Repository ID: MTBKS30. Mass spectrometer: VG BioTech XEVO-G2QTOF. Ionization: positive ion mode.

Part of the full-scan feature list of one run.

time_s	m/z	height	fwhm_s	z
657	299.200	3.1e2	4	-
657	197.119	2.3e2	4	-
657	289.179	2.2e2	4	-
657	136.022	2.1e2	7	-
657	291.189	1.7e2	6	-
657	198.142	1.3e2	7	-
657	191.959	1.2e2	6	-
657	435.285	5.2e2	5	-
657	438.377	3.2e2	10	-
657	282.249	3.1e2	5	-
657	570.450	2.9e2	4	-
657	600.439	2.4e2	8	-
657	465.382	2.2e2	10	-
657	137.134	1.9e2	5	-
657	391.272	1.7e2	9	-
657	128.111	1.6e2	5	-
657	268.088	1.6e2	3	-
657	184.986	1.5e2	8	-
657	411.222	1.5e2	6	-
657	221.156	1.4e2	7	-
657	284.909	1.4e2	11	-
657	282.279	1.4e2	5	-
658	415.280	4.6e2	5	-
658	482.408	3.8e2	6	-
658	235.133	2.7e2	3	-
658	422.357	2.0e2	3	-
658	690.218	1.7e2	8	-
658	182.963	1.3e2	4	-
658	185.119	1.2e2	7	-
658	509.185	1.2e2	8	-
658	369.195	1.1e2	10	-
659	371.250	3.0e2	3	-
659	297.237	2.6e2	3	-
659	528.245	2.6e2	5	-
659	279.097	2.1e2	10	-
659	549.166	2.0e2	5	-
659	254.151	1.9e2	16	-
659	565.157	1.3e2	6	-
659	279.092	2.7e2	11	-
659	136.018	1.8e2	7	-
659	295.233	1.7e2	15	-
659	195.121	1.5e2	15	-
659	88.074	1.4e2	8	-
659	241.159	1.2e2	8	-
659	570.468	1.2e2	5	-
660	179.065	2.4e2	9	-
660	187.125	2.1e2	9	-
660	241.164	1.7e2	9	-
662	114.091	1.5e2	13	-
662	526.427	1.3e2	10	-
662	226.172	1.3e2	12	-
662	184.981	1.2e2	6	-
663	626.295	2.1e2	8	-
663	351.189	1.7e2	5	-
663	509.177	1.4e2	7	-
664	563.197	2.3e2	6	-
664	130.124	1.6e2	11	-
665	268.081	2.7e2	8	-
665	257.263	2.1e2	6	-
665	611.330	1.2e2	8	-
666	525.230	1.7e2	12	-
667	282.224	4.6e2	7	-
667	284.294	2.9e2	8	-
667	265.255	2.2e2	6	-
667	347.178	1.2e2	5	-
668	225.168	3.8e2	27	-
668	130.160	2.2e2	16	-
668	170.098	1.7e2	8	-
668	102.076	1.6e2	16	-
668	309.217	1.6e2	6	-
668	341.208	1.5e2	8	-
670	235.180	2.5e2	8	-
670	354.405	2.3e2	20	-
671	637.263	5.5e2	7	-
671	631.235	5.2e2	3	-
671	200.166	1.9e2	12	-
671	228.191	1.5e2	14	-
671	236.140	1.3e2	10	-
671	189.965	1.2e2	8	-
672	632.229	3.0e2	3	-
672	279.234	2.8e2	4	-
672	281.250	2.7e2	5	-
672	590.243	2.3e2	5	-
672	207.159	2.1e2	14	-
672	241.157	1.4e2	7	-
672	363.153	1.1e2	5	-
672	235.184	2.9e2	15	-
672	142.095	2.6e2	23	-
672	517.357	2.1e2	8	-
672	170.095	1.9e2	4	-
672	607.263	1.6e2	4	-
673	146.980	5.2e2	12	-
673	501.099	2.8e2	3	-
673	429.301	2.1e2	4	-
673	198.150	1.8e2	19	-
673	295.228	1.7e2	13	-
673	102.073	1.6e2	11	-
673	658.523	1.4e2	5	-
673	163.109	1.3e2	5	-
674	149.025	2.2e2	9	-
